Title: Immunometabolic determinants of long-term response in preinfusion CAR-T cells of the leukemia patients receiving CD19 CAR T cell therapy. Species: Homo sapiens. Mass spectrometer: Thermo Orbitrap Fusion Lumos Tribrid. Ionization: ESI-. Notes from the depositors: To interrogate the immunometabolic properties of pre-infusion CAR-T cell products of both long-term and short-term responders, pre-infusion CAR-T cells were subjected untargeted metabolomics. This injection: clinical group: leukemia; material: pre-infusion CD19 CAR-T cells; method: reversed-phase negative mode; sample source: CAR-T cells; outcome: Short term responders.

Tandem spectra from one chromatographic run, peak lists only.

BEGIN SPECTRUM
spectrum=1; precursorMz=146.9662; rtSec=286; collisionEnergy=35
56.943 [430]
58.959 [1374]
59.013 [428]
61.988 [9999]
68.995 [362]
102.948 [997]
END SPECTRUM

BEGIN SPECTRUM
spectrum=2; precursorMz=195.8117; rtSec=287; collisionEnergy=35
88.048 [210]
113.021 [317]
114.027 [216]
116.870 [213]
130.992 [591]
160.842 [9999]
195.811 [3264]
END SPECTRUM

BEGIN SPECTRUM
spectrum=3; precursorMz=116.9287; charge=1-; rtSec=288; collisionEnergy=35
54.951 [260]
59.014 [497]
73.029 [1180]
74.025 [401]
74.033 [331]
75.996 [243]
100.926 [9999]
END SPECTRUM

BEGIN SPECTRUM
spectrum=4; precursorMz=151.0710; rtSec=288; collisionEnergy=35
86.051 [3896]
88.067 [9999]
106.077 [9823]
133.060 [244]
151.071 [3601]
END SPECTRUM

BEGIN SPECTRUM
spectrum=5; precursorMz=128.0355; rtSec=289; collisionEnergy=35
61.042 [1058]
128.035 [9999]
END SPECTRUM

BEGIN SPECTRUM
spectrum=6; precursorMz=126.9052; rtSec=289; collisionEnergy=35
83.050 [621]
87.092 [212]
124.918 [235]
126.905 [9999]
END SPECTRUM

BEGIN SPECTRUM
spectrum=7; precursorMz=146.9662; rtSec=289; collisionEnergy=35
56.943 [551]
58.959 [1258]
59.014 [437]
61.988 [9999]
68.996 [231]
102.949 [970]
118.966 [357]
END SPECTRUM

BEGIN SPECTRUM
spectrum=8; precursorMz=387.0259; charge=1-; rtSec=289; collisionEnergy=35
69.098 [676]
78.959 [1007]
116.928 [676]
149.000 [1061]
175.833 [633]
359.030 [751]
370.258 [677]
387.024 [9999]
END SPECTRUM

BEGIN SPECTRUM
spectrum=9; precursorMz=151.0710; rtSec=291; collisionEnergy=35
86.051 [3264]
88.067 [9999]
106.077 [9267]
133.060 [336]
151.070 [3139]
END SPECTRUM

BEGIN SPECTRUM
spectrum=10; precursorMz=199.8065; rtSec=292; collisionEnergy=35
59.014 [1080]
93.909 [1376]
94.035 [720]
107.917 [557]
109.903 [1472]
110.910 [923]
114.053 [575]
114.951 [1078]
123.075 [655]
137.112 [596]
137.899 [1009]
143.946 [621]
162.839 [9579]
164.836 [9999]
165.166 [563]
183.218 [566]
199.804 [2411]
END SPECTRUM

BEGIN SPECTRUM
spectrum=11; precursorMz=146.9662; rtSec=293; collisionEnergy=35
56.943 [423]
58.959 [1178]
59.014 [272]
61.988 [9999]
68.995 [333]
102.932 [217]
102.948 [1062]
118.966 [379]
END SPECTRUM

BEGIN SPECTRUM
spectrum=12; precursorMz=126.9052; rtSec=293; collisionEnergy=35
55.019 [282]
78.022 [183]
83.050 [422]
126.905 [9999]
END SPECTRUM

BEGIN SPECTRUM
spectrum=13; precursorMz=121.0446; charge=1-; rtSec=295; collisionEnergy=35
75.008 [2771]
77.054 [9999]
92.026 [1438]
102.027 [743]
121.044 [2076]
END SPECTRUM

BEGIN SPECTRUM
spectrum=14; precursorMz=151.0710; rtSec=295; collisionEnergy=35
86.051 [3508]
88.067 [9999]
106.077 [9442]
107.050 [228]
151.070 [3564]
END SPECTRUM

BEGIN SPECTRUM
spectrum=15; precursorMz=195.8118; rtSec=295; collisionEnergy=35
79.957 [270]
82.870 [228]
87.917 [225]
113.021 [352]
114.027 [376]
130.992 [558]
160.842 [9999]
195.811 [2502]
END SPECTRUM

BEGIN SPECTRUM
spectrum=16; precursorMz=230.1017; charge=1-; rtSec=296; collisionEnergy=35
81.045 [9999]
185.884 [279]
END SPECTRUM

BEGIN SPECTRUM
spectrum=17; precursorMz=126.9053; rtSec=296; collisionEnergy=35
64.957 [199]
83.050 [667]
85.990 [222]
105.145 [225]
115.024 [222]
126.905 [9999]
END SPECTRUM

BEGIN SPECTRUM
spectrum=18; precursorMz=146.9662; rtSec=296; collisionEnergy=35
56.943 [387]
58.959 [1211]
59.014 [350]
61.988 [9999]
68.995 [281]
102.948 [1034]
118.966 [255]
END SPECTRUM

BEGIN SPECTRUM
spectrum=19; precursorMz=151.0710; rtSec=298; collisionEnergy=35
86.051 [3386]
88.067 [9999]
106.077 [9306]
133.060 [238]
151.071 [3845]
END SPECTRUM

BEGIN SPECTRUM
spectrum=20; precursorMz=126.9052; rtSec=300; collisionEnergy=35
65.096 [188]
83.050 [699]
99.009 [196]
123.950 [189]
126.905 [9999]
END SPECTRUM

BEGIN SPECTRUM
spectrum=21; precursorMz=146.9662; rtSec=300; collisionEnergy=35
56.943 [351]
58.959 [968]
59.014 [253]
61.988 [9999]
68.995 [250]
90.971 [226]
100.933 [237]
102.932 [245]
102.948 [950]
END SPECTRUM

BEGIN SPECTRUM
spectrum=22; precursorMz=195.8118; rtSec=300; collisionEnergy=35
57.068 [242]
101.895 [278]
113.021 [375]
130.992 [816]
142.990 [257]
160.842 [9999]
195.811 [2481]
END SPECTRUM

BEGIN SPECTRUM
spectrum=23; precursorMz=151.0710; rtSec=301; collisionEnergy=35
86.051 [2973]
88.067 [9999]
106.077 [9135]
109.041 [246]
133.060 [308]
151.070 [3681]
END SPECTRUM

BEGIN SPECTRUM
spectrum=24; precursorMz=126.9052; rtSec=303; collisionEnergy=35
69.909 [208]
83.050 [799]
103.058 [207]
104.076 [189]
111.105 [221]
111.934 [180]
115.091 [193]
126.905 [9999]
END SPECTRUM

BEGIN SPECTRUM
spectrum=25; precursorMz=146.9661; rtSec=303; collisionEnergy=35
56.943 [337]
58.959 [1273]
59.014 [204]
61.988 [9999]
68.995 [251]
90.971 [236]
100.933 [266]
102.948 [860]
118.966 [318]
END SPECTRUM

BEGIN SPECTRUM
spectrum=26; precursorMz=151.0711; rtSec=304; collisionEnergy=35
86.051 [3237]
88.067 [9979]
106.077 [9999]
107.050 [239]
133.060 [209]
151.070 [3659]
END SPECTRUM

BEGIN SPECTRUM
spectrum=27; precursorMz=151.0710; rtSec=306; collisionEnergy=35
86.051 [3864]
88.067 [9999]
106.077 [9193]
123.056 [204]
133.060 [286]
151.070 [3928]
END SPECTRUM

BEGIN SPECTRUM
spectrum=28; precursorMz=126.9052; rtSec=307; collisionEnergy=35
55.019 [365]
65.919 [238]
82.946 [294]
83.050 [462]
85.040 [378]
126.905 [9999]
END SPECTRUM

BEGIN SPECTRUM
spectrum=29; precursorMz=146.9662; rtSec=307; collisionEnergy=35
56.943 [489]
58.959 [988]
59.013 [337]
61.988 [9999]
68.995 [367]
102.948 [666]
118.966 [210]
END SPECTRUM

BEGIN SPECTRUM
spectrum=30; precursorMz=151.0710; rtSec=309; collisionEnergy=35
86.051 [3437]
88.067 [9252]
106.077 [9999]
133.060 [310]
151.070 [3413]
END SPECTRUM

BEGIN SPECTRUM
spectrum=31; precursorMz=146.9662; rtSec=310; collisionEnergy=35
56.943 [269]
58.959 [973]
59.014 [323]
61.988 [9999]
68.995 [314]
100.933 [209]
102.948 [690]
END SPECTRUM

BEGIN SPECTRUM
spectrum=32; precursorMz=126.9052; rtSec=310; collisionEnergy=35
50.953 [244]
83.050 [442]
92.975 [183]
126.905 [9999]
END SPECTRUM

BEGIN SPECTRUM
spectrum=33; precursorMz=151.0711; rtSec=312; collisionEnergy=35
86.051 [2959]
88.067 [9999]
106.077 [9164]
107.050 [206]
109.041 [206]
133.060 [314]
151.070 [3051]
END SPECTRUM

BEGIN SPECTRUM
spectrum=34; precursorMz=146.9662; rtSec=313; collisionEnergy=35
56.943 [255]
58.959 [1139]
59.014 [237]
61.988 [9999]
68.995 [297]
102.948 [806]
118.966 [234]
END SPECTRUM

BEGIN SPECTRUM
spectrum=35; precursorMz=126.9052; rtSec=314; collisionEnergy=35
72.975 [201]
83.050 [364]
126.905 [9999]
END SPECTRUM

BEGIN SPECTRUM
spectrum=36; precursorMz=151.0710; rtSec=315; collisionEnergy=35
86.051 [3816]
88.067 [9999]
102.999 [204]
106.077 [9403]
107.050 [207]
109.040 [348]
151.070 [3293]
END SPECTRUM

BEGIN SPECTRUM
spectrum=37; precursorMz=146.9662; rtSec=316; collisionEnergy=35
56.943 [272]
58.959 [857]
59.013 [250]
61.988 [9999]
68.995 [265]
102.948 [668]
118.966 [203]
END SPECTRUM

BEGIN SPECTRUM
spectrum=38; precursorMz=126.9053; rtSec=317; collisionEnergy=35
51.997 [233]
83.050 [398]
85.040 [315]
126.905 [9999]
END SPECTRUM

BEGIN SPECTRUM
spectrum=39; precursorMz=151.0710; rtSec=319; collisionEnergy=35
86.051 [3515]
88.067 [9999]
106.077 [9355]
107.050 [299]
133.060 [319]
151.070 [3779]
END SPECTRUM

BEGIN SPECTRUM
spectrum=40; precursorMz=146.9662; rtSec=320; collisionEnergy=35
56.943 [206]
58.959 [839]
59.013 [316]
61.988 [9999]
68.995 [389]
102.948 [818]
END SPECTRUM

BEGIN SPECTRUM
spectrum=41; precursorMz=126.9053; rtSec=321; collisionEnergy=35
55.019 [259]
77.081 [196]
82.946 [274]
83.050 [425]
85.040 [253]
126.905 [9999]
END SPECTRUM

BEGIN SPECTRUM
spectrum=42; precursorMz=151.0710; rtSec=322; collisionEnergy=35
86.051 [3659]
88.067 [9999]
106.077 [9491]
151.070 [3752]
END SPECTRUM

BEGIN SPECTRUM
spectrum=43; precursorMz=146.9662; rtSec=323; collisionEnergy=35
56.943 [293]
58.959 [1145]
61.988 [9999]
68.995 [492]
90.971 [226]
102.932 [224]
102.948 [864]
118.966 [214]
END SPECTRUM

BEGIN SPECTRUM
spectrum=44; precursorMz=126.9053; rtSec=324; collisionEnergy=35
82.030 [220]
83.050 [348]
101.876 [243]
126.905 [9999]
END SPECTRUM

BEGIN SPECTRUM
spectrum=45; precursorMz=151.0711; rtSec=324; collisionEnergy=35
86.051 [3034]
88.067 [9999]
106.077 [7807]
107.050 [267]
133.060 [287]
151.070 [3205]
END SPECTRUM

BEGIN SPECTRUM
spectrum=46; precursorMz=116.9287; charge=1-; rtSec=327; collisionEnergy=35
59.013 [244]
73.029 [1128]
99.925 [9999]
116.928 [8842]
END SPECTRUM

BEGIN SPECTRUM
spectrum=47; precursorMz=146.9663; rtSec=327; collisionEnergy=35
56.943 [375]
58.959 [903]
59.013 [233]
61.988 [9999]
68.995 [450]
102.948 [725]
END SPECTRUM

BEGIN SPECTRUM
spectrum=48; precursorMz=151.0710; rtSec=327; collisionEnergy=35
86.051 [3462]
88.067 [9999]
106.077 [8788]
107.050 [227]
109.040 [209]
133.060 [212]
151.070 [3117]
END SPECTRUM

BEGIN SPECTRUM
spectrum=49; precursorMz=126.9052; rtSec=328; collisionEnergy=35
63.947 [258]
83.050 [327]
100.095 [252]
126.905 [9999]
END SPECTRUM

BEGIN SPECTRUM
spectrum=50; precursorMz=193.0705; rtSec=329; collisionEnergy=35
92.058 [9999]
102.933 [1498]
104.996 [389]
130.939 [1096]
132.990 [246]
148.048 [2309]
148.900 [311]
149.079 [532]
152.996 [207]
193.069 [3791]
END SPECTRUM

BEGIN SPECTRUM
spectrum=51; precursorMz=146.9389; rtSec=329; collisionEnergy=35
56.943 [220]
58.959 [840]
59.014 [458]
61.988 [9999]
68.995 [446]
102.948 [663]
118.966 [212]
END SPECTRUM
